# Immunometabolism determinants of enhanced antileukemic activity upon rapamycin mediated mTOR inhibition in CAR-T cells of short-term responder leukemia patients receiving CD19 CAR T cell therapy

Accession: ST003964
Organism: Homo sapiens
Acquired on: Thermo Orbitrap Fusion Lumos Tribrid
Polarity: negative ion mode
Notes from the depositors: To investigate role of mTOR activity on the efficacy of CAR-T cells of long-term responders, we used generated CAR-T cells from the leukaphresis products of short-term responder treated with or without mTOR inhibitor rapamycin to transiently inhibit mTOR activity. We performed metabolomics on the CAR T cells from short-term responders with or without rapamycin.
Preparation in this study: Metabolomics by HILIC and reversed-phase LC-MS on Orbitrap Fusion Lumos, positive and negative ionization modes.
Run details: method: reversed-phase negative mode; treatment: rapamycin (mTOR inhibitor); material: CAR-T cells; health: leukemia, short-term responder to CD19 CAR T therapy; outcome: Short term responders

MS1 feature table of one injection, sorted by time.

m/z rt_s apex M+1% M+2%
529.1171 552 1.6e5 - -
271.0296 552 1.5e5 - -
215.0412 552 1.4e5 - -
726.1623 552 1.4e5 26 -
562.0579 552 1.2e5 31 27
364.0721 552 1.2e5 - -
358.0655 552 1.2e5 - -
340.0924 552 1.1e5 - -
493.1741 552 1.1e5 - -
150.8151 552 1.0e5 - -
508.1385 552 1.0e5 - -
352.0661 552 9.5e4 - -
748.1445 552 9.4e4 68 -
385.0657 552 9.1e4 - -
151.3258 552 9.1e4 - -
235.0034 552 8.3e4 - -
394.0342 552 8.2e4 - -
202.9973 552 8.0e4 - -
203.0825 552 7.9e4 - -
742.1293 552 7.7e4 61 92
546.0873 552 7.5e4 - -
153.0840 552 7.3e4 - -
149.0952 552 7.0e4 - -
217.0129 552 7.0e4 - -
279.9296 552 6.9e4 - -
552.1026 553 6.5e5 35 5
324.1276 553 4.4e5 - -
359.0688 553 3.6e5 - -
291.0231 553 2.1e5 - -
543.1548 553 2.1e5 - -
537.1379 553 2.0e5 - -
269.9700 553 1.7e5 - -
570.0661 553 1.6e5 44 -
152.0739 553 1.6e5 - -
131.0350 553 1.3e5 - -
187.0474 553 1.2e5 - -
129.0194 553 1.1e5 - -
233.0042 553 1.1e5 - -
559.1206 553 1.1e5 34 -
291.9989 553 1.0e5 - -
551.0991 553 8.1e4 - -
327.1351 553 7.4e4 - -
766.1088 553 7.2e4 66 -
386.0622 553 7.0e4 - -
579.0605 553 7.0e4 - -
185.0066 553 6.6e4 - -
248.9999 553 6.6e4 - -
313.9095 553 6.4e5 - -
414.0193 553 1.4e5 23 -
368.0913 553 1.2e5 - -
257.0079 553 9.7e4 - -
523.1493 553 6.7e4 - -
311.9126 554 7.1e5 - -
151.0585 554 2.6e5 - -
151.0838 554 2.5e5 - -
248.9746 554 1.2e5 - -
134.8653 554 1.1e5 - -
237.0962 554 9.1e4 - -
207.0057 554 7.9e4 - -
267.0397 554 1.1e5 - -
335.9470 554 1.1e5 - -
293.9980 554 8.0e4 - -
235.0232 555 3.1e5 - -
345.9757 555 1.5e5 - -
231.0110 555 1.4e5 - -
308.9860 555 1.1e5 - -
363.9807 555 1.0e5 - -
474.0302 555 7.7e4 - -
318.9830 556 1.2e5 - -
303.0106 556 9.3e4 - -
326.9910 556 8.0e4 - -
309.0277 556 9.6e4 - -
160.8422 557 4.2e5 - -
162.8392 557 4.0e5 - -
257.8192 557 2.0e5 - -
255.8222 557 1.9e5 - -
164.8362 557 1.3e5 - -
200.9332 560 1.4e5 - -
196.9411 560 2.1e5 - -
197.9402 561 1.9e5 - -
188.9077 561 1.0e5 - -
154.9466 561 7.4e4 - -
172.9372 561 1.4e5 - -
181.0507 561 8.1e4 - -
134.0473 563 8.0e4 - -
248.9188 564 1.5e5 - -
199.9363 564 1.3e5 - -
342.0877 564 9.8e4 - -
170.8709 565 1.3e5 - -
136.9098 565 6.8e4 - -
178.9779 567 1.6e5 - -
126.8810 567 8.4e4 - -
190.9285 567 7.3e5 - -
170.9415 567 2.4e5 - -
334.9113 567 9.5e4 - -
172.8679 567 7.9e4 - -
164.9273 568 8.4e4 - -
180.9735 570 6.9e5 - -
114.9516 570 1.2e5 - -
142.9466 570 8.1e4 - -
206.1016 571 1.1e5 - -
154.9743 571 9.0e4 - -
230.9559 574 1.7e5 - -
256.9551 574 9.9e4 - -
145.0507 575 3.8e5 7 -
187.0613 575 1.5e5 - -
315.8639 575 6.9e4 - -
440.1325 576 1.1e5 24 -
189.0769 577 7.6e4 - -
259.1298 578 7.5e4 - -
152.9786 581 1.0e5 - -
387.0253 581 3.1e5 12 -
404.0157 581 7.6e4 15 -
206.9727 589 2.5e5 - -
231.0875 590 1.3e5 - -
180.8997 591 1.3e5 - -
205.8397 593 2.2e5 - -
195.8110 593 7.8e4 - -
209.8337 593 6.6e4 - -
171.0122 593 3.8e5 8 -
129.0557 594 2.2e5 9 -
258.9157 595 1.2e5 - -
394.8907 595 9.1e4 - -
102.9488 596 9.8e4 - -
213.0768 597 8.9e4 - -
243.0873 600 1.1e5 - -
326.9034 600 8.9e4 - -
201.0768 602 2.9e5 - -
146.9387 603 4.6e5 - -
134.0611 603 7.0e4 - -
303.9136 604 8.9e4 - -
203.0924 605 1.6e5 - -
353.1452 605 1.1e5 - -
181.0483 606 7.7e4 - -
123.9464 607 8.5e4 - -
159.0663 608 6.8e5 7 -
257.0645 610 7.2e4 - -
166.0227 611 7.5e4 - -
121.0295 612 1.9e5 15 -
197.8080 612 9.9e4 - -
239.9030 616 2.9e5 - -
365.8852 616 7.3e4 - -
207.9311 617 6.9e5 4 -
145.9309 617 5.2e5 - -
207.8367 617 2.0e5 - -
229.8743 617 1.3e5 - -
225.8974 617 3.1e5 - -
215.8684 617 2.9e5 - -
352.8536 617 1.4e5 - -
221.8425 617 1.1e5 - -
217.8655 618 1.9e5 - -
267.8478 618 7.6e4 - -
274.1278 619 9.3e4 - -
225.0077 619 7.3e4 - -
219.8455 620 1.5e5 - -
307.8561 620 1.0e5 - -
203.0924 620 1.2e5 - -
135.9020 620 7.5e4 - -
125.8732 623 7.9e4 - -
285.9085 627 1.7e5 - -
162.9825 627 1.5e5 - -
101.9411 627 7.2e4 - -
186.1136 629 2.9e5 11 -
215.0924 629 4.3e5 11 -
209.0454 630 1.2e5 - -
866.3524 630 1.1e5 73 -
247.1187 631 1.5e5 - -
420.8413 632 8.2e4 - -
371.9008 633 1.1e5 - -
275.8796 633 8.4e4 - -
131.0714 633 2.1e5 - -
217.1081 634 2.7e5 - -
233.9308 635 2.1e5 - -
227.8944 635 1.0e5 - -
257.9135 636 1.1e5 - -
158.9786 640 2.6e5 - -
209.9268 640 9.2e4 - -
318.0045 640 7.3e4 - -
241.1081 640 1.7e5 - -
111.0816 640 6.6e4 - -
193.0699 641 4.2e5 9 66
189.0769 644 1.7e5 - -
271.1186 644 1.7e5 - -
219.1058 644 9.1e4 - -
269.1161 644 9.0e4 - -
287.1136 645 7.0e4 - -
236.9291 645 1.4e5 - -
225.0077 647 6.9e4 - -
285.0978 649 7.3e4 - -
207.0856 649 1.8e5 - -
273.0979 649 1.7e5 - -
211.0975 650 1.4e5 - -
245.1030 651 1.7e5 - -
130.9926 653 4.0e5 - -
175.0796 654 9.5e4 - -
216.1240 655 5.9e5 11 -
179.0350 655 1.7e5 - -
172.0980 656 8.1e4 - -
261.1342 656 6.5e5 12 -
329.1238 656 6.9e4 - -
